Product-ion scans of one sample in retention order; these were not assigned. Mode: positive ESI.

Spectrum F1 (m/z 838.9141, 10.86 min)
140.071   91
226.950   999
227.943   115
278.162   135
321.875   123
362.921   139
362.948   149
388.859   93
430.912   192
431.937   105
482.548   85
503.245   107
566.887   317
583.285   117
584.256   99
634.870   236
702.866   105
703.863   117

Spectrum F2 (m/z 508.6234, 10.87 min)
57.947   548
158.965   629
184.894   616
185.885   506
226.948   944
261.135   657
268.098   602
282.313   534
284.292   725
298.340   548
306.890   506
371.163   999
441.291   629
474.278   671
492.558   616
505.508   575
506.553   903
506.663   561

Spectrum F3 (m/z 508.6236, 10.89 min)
226.952   999
270.315   845
271.114   725
284.285   417
284.339   472
285.294   483
346.104   593
368.426   439
439.143   604
441.289   461
441.318   714
448.466   439
465.001   494
475.445   582
505.338   626
505.790   439
506.430   472
506.517   714

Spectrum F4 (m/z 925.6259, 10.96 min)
226.951   470
227.952   261
477.294   306
499.256   582
515.240   363
520.257   256
521.253   636
538.232   303
559.239   259
571.231   481
572.239   428
603.253   241
799.547   407
800.556   470
801.560   273
922.009   695
923.027   407
923.536   999

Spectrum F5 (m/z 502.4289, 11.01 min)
133.099   426
184.890   440
195.099   342
226.951   887
228.954   426
232.976   321
297.773   356
297.959   307
302.985   300
320.866   328
321.872   314
332.280   349
362.922   741
437.227   349
439.144   321
488.509   335
499.365   370
500.516   999

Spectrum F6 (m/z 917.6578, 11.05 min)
226.951   734
362.922   418
438.497   293
494.572   465
495.566   302
551.268   999
552.268   934
553.271   623
565.244   562
566.889   283
579.265   729
591.260   288
607.267   330
623.254   311
639.281   362
830.570   298
885.564   283
913.540   349

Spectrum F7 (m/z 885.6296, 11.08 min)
158.970   345
226.949   284
447.886   301
498.899   451
531.238   345
534.223   292
547.239   451
548.244   288
591.259   999
592.258   471
593.238   467
606.255   528
607.253   873
608.257   394
608.283   706
609.266   682
869.557   353
882.560   439

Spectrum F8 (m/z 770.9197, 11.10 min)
121.099   93
136.112   102
158.963   149
194.999   301
226.949   850
227.955   160
341.948   93
362.927   319
363.933   128
430.914   541
431.914   104
498.904   999
499.902   133
566.892   223
634.873   218
702.866   112
767.539   96
768.584   122

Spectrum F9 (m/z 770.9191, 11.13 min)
109.076   133
146.110   131
158.962   241
173.153   121
195.003   195
226.952   999
294.939   144
334.956   144
362.927   495
363.918   147
430.916   419
498.899   520
566.884   186
634.880   188
635.892   151
699.597   131
702.864   124
768.625   131

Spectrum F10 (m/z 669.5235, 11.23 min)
158.961   153
173.056   165
226.950   999
226.998   191
275.167   195
283.261   153
301.200   161
311.305   161
315.189   153
324.179   165
362.924   406
369.141   161
566.874   165
639.364   207
652.433   168
666.978   157
667.129   180
667.472   168

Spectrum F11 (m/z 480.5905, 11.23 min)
158.961   666
181.806   650
226.952   999
242.293   904
257.930   603
293.745   650
303.002   603
403.391   603
408.862   618
411.118   698
418.409   809
438.956   587
441.286   729
442.319   587
458.273   682
478.298   729
478.536   682
478.741   904

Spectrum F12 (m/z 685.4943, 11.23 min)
220.089   210
226.949   999
265.096   190
319.140   205
320.873   240
355.374   215
419.256   215
461.444   245
468.791   255
483.853   235
553.849   225
558.566   265
586.506   280
619.410   200
637.665   190
668.324   225
683.432   574
683.588   310

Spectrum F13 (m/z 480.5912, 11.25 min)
107.966   286
111.113   248
137.917   261
147.028   248
152.958   280
153.054   280
209.171   299
228.271   312
256.273   280
258.271   280
271.314   261
276.928   255
284.289   274
309.154   261
440.299   267
441.302   999
450.965   261
466.879   274

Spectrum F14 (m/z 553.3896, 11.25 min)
193.198   69
216.914   68
252.195   69
277.896   79
310.310   80
322.254   66
327.213   73
342.375   71
404.919   72
441.210   102
496.848   72
497.279   999
498.281   351
508.544   193
550.631   205
551.315   73
551.352   172
551.627   182

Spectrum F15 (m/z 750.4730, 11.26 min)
129.989   62
215.171   63
306.891   68
346.786   74
480.540   61
494.568   84
498.286   51
556.807   60
656.316   54
669.486   65
692.385   52
709.375   999
710.385   451
711.378   460
712.377   208
746.845   250
747.842   211
748.851   136

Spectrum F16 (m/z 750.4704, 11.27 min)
226.950   116
242.926   55
494.565   64
495.567   56
632.425   65
655.334   48
670.000   60
693.358   96
695.335   94
709.380   999
710.378   502
711.378   735
712.381   255
713.379   94
746.849   166
747.852   261
748.439   49
748.849   88

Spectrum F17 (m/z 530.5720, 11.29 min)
158.961   192
216.994   139
226.899   111
226.950   999
227.953   148
316.960   114
328.890   111
329.244   100
335.116   125
336.918   109
363.231   146
463.802   104
465.329   132
474.266   107
526.817   111
527.513   104
528.138   104
528.554   206

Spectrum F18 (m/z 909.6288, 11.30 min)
226.952   334
362.921   213
539.257   298
567.233   397
570.216   224
581.215   334
587.269   226
612.221   249
613.232   233
629.235   999
631.245   490
634.872   298
702.862   258
770.846   309
905.574   280
906.571   322
907.536   939
909.630   251

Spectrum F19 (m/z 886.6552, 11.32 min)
531.241   128
547.234   213
548.255   284
549.266   535
550.270   131
560.233   120
591.258   285
592.263   203
606.242   183
607.255   761
608.278   999
609.272   480
610.278   103
611.272   122
827.571   257
828.577   229
829.571   121
869.562   148

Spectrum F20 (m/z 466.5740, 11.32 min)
121.126   625
122.924   416
129.990   479
141.131   531
158.964   999
226.951   635
242.293   427
252.876   510
256.225   489
309.105   604
355.362   416
390.367   448
404.345   469
422.362   562
463.276   448
463.500   479
463.760   520
464.513   937

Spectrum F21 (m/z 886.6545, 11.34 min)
547.231   320
548.259   515
549.267   620
550.274   248
551.272   119
559.228   102
591.258   392
592.256   111
606.251   109
607.253   764
608.281   999
609.277   669
610.273   265
612.268   130
827.572   464
828.569   384
869.559   270
870.559   113

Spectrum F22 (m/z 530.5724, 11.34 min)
114.127   159
158.966   147
226.951   999
270.280   155
271.278   139
277.181   195
301.729   219
316.797   139
326.872   139
327.880   139
356.128   155
362.929   239
412.139   155
443.248   199
525.301   163
527.520   187
528.431   171
528.550   155

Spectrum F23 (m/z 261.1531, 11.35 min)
129.993   812
131.963   937
188.983   958
190.980   812
224.134   791
226.006   770
247.130   770
259.114   666
259.276   999

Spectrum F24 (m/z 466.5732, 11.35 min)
111.044   775
161.129   706
166.129   741
167.865   706
226.954   827
235.981   775
270.312   689
282.313   672
326.333   689
328.876   999
362.338   672
399.054   827
408.371   689
426.348   775
438.206   706
450.395   862
453.255   758
464.298   775

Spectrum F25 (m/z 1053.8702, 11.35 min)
226.949   999
304.313   417
310.283   786
311.282   524
337.931   456
362.922   611
447.132   417
447.924   543
521.159   815
531.252   514
550.244   417
598.324   543
618.449   466
651.127   407
773.377   407
847.836   533
1050.641   437
1051.537   475

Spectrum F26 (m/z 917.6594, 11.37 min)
226.949   65
503.238   79
521.252   53
551.264   999
552.270   467
553.274   206
563.246   50
565.242   57
579.262   124
580.265   106
591.254   53
592.270   54
607.257   86
639.281   295
640.277   143
830.573   105
831.576   62
885.548   53

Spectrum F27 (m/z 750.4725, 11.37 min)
693.343   72
709.379   999
710.382   604
711.379   721
712.381   200
746.855   95
747.846   68

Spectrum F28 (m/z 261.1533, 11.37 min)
174.110   999
177.140   754
204.970   701
246.192   772
259.020   473
259.075   614
259.115   631
259.284   841

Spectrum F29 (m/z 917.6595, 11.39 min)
503.243   49
548.232   92
551.264   999
552.268   727
553.273   308
565.240   55
579.257   175
580.263   52
607.255   169
621.270   77
637.291   53
639.280   249
640.282   117
830.572   140
831.577   98
832.583   52
885.545   62
915.572   62

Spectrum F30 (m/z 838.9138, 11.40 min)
158.961   237
226.950   999
227.954   169
228.954   105
294.937   234
362.923   285
363.932   103
430.914   208
498.897   147
559.233   129
566.888   445
634.884   245
702.862   254
770.841   171
771.496   116
771.839   103
834.498   127
836.623   162

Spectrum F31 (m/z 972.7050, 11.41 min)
226.949   999
362.928   249
430.911   139
494.571   157
560.173   143
564.258   181
566.881   135
591.257   139
614.895   126
634.867   128
635.184   342
637.188   239
638.190   145
702.859   188
770.843   133
886.555   139
969.591   163
969.664   143

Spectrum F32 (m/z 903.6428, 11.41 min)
226.950   312
362.924   211
503.239   428
504.243   243
537.244   464
538.256   618
539.261   240
565.243   588
566.245   371
567.246   201
607.253   268
625.264   646
626.266   259
629.233   434
702.858   246
770.853   203
885.551   228
901.551   999

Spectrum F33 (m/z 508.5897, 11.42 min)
175.929   283
201.249   375
209.258   269
214.119   322
217.854   322
254.280   296
256.257   999
257.263   368
282.320   283
284.291   690
314.919   276
371.164   473
381.190   302
440.146   420
441.164   276
469.330   401
491.522   276
506.567   506

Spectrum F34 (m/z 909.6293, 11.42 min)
226.950   748
362.923   381
430.913   242
537.230   337
555.237   351
571.221   203
581.217   328
587.258   212
588.258   201
611.226   434
629.236   999
630.246   272
631.252   628
632.265   231
770.861   221
905.574   392
906.579   205
907.534   925

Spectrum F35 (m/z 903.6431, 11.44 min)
226.949   406
503.246   258
521.251   168
537.247   285
538.256   637
539.260   176
565.247   463
566.244   209
581.276   167
607.254   306
608.255   225
625.264   999
626.270   317
629.232   282
702.869   229
884.534   227
885.553   158
901.546   810

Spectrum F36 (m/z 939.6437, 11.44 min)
226.947   498
430.901   196
557.249   467
566.890   190
573.248   999
574.251   616
585.222   177
601.234   177
629.237   762
630.239   263
633.272   216
657.292   198
661.263   603
662.264   412
663.251   183
663.289   183
770.867   177
937.571   428

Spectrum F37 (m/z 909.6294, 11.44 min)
226.950   680
430.910   154
494.564   157
537.223   147
567.233   173
581.217   265
582.216   147
613.234   188
614.245   157
629.236   999
630.246   380
631.254   764
632.259   291
634.871   154
702.859   209
770.852   184
905.566   207
907.541   435

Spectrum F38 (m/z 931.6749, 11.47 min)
226.950   339
503.244   327
520.242   263
521.251   247
564.269   269
565.243   992
566.254   351
566.278   523
593.274   697
606.244   339
607.257   999
608.255   397
652.264   360
653.296   391
654.304   266
799.552   263
843.547   238
885.551   547

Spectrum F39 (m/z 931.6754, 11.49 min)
226.950   440
352.898   327
503.241   541
522.262   290
565.242   628
566.253   389
566.288   669
593.275   955
594.276   756
607.249   839
609.254   396
653.297   999
654.302   320
657.326   298
659.279   371
852.652   305
858.546   320
885.547   512

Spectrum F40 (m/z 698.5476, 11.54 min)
115.113   199
135.078   210
158.962   532
200.952   184
226.949   999
259.122   306
261.125   176
294.941   287
362.921   203
401.215   191
415.327   237
422.883   257
430.915   459
498.898   505
566.888   302
634.871   264
695.991   344
696.473   184

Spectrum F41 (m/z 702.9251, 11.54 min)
54.990   83
158.962   430
226.949   665
233.112   83
362.923   282
372.175   98
430.912   999
432.930   122
498.901   170
559.868   96
566.890   146
669.460   89
669.957   103
698.985   332
699.488   282
699.603   92
699.995   236
700.487   98

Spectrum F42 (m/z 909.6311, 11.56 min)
226.950   313
362.928   142
537.227   151
555.234   239
567.235   159
572.238   189
581.217   354
582.217   170
587.263   241
588.273   140
599.227   210
613.241   197
629.236   189
630.255   292
631.256   999
632.256   358
634.878   154
907.531   261

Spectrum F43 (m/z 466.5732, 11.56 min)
158.971   641
189.969   954
226.949   746
233.125   581
237.092   671
243.285   567
265.965   611
310.348   611
320.862   581
325.675   790
326.678   567
366.176   835
387.158   820
395.753   611
463.536   656
463.763   716
464.240   656
464.305   999

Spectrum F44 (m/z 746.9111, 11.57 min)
693.352   67
709.380   999
710.383   339
711.382   179

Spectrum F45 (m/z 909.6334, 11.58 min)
226.952   157
362.927   157
494.569   116
537.228   109
555.238   198
581.213   450
582.219   118
599.231   114
611.234   113
613.242   218
614.246   108
629.237   145
631.254   999
632.254   452
633.265   150
634.875   148
770.850   185
907.541   168

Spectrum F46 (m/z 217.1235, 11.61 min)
99.939   462
131.070   376
149.070   484
158.975   473
215.084   333
215.127   999
215.162   473

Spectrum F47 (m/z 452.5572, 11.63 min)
179.178   564
181.165   517
187.037   517
188.041   999
228.268   435
229.282   458
242.284   917
256.309   482
289.704   494
312.329   635
320.849   447
335.794   447
356.335   458
401.029   494
413.268   470
436.895   447
449.290   470
450.299   494

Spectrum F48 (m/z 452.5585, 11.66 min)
128.150   644
157.141   644
182.892   660
183.056   813
207.101   999
338.345   898
396.356   660
449.008   660

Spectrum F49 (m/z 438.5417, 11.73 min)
107.964   711
214.247   575
236.890   681
301.007   711
301.957   636
303.813   772
319.879   620
343.127   620
357.075   530
371.159   999
372.169   530
406.214   605

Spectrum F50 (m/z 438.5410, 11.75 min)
151.022   563
248.791   745
280.700   563
286.306   591
301.186   745
341.757   633
366.965   492
371.159   464
372.851   999
436.238   492

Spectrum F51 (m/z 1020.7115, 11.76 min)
226.951   195
298.970   111
362.922   112
494.563   128
503.246   139
546.240   151
548.232   122
555.493   114
571.284   112
606.251   378
607.255   921
608.254   507
609.269   174
741.309   132
857.581   116
885.551   999
886.553   414
887.548   154

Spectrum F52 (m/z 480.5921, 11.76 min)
217.161   571
228.225   542
228.265   500
242.280   642
242.925   542
257.268   514
340.658   571
362.325   628
387.189   557
439.473   557
443.378   557
451.782   614
456.727   999
462.542   500
467.473   657
478.547   471

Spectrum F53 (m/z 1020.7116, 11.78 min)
226.954   141
338.004   120
504.247   169
520.238   133
521.245   107
533.211   108
547.238   146
548.236   141
606.247   419
607.254   999
608.256   327
742.313   114
885.548   702
886.559   726
887.565   320
888.557   110
1017.700   141
1017.759   126

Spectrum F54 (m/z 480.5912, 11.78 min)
102.093   999
206.872   562
226.252   624
228.233   562
242.279   593
254.283   702
270.322   936
282.323   671
297.324   718
441.298   515
478.542   546

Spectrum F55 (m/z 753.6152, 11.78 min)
217.188   104
226.954   159
259.136   112
342.961   94
343.123   110
379.929   96
414.782   94
447.895   92
497.311   193
693.345   98
695.350   126
696.352   142
709.379   999
710.381   421
711.384   678
712.389   132
749.506   144
751.633   120

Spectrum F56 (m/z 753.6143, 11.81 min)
97.032   98
226.954   177
236.152   107
239.235   100
258.102   105
272.174   105
273.182   113
317.059   122
497.306   203
637.312   98
694.366   155
709.378   999
710.376   497
711.378   755
712.381   390
713.395   161
749.635   129
750.525   137

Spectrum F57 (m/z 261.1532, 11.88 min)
169.030   943
186.083   999
188.983   685
252.780   685
259.033   758
259.110   740
259.152   814
259.209   888

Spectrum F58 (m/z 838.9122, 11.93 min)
158.964   276
226.951   999
255.207   87
294.940   97
362.926   119
430.916   317
431.916   89
436.873   93
487.250   113
498.905   280
540.899   99
566.883   251
634.857   165
702.860   282
703.864   103
706.624   167
770.841   163
836.644   107

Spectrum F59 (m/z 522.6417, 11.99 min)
212.245   296
219.136   310
270.283   324
271.317   289
298.345   303
299.352   365
330.845   337
331.656   358
333.303   317
383.205   482
388.845   358
480.511   999
481.506   427
485.298   303
516.671   337
518.831   386
520.531   551
520.576   985

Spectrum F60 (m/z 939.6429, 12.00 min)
226.951   999
537.230   810
538.223   310
573.140   270
576.256   315
581.222   306
593.201   275
599.220   302
613.232   531
629.239   824
630.242   432
631.253   315
659.281   450
660.281   383
661.238   333
909.558   418
910.555   414
937.583   283

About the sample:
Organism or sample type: Cyanobacteria
Mass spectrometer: maXis
Preparation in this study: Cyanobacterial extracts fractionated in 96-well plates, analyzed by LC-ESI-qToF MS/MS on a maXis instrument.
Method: LC-ESI-qToF MS/MS, maXis
Project: Cyanobacteria
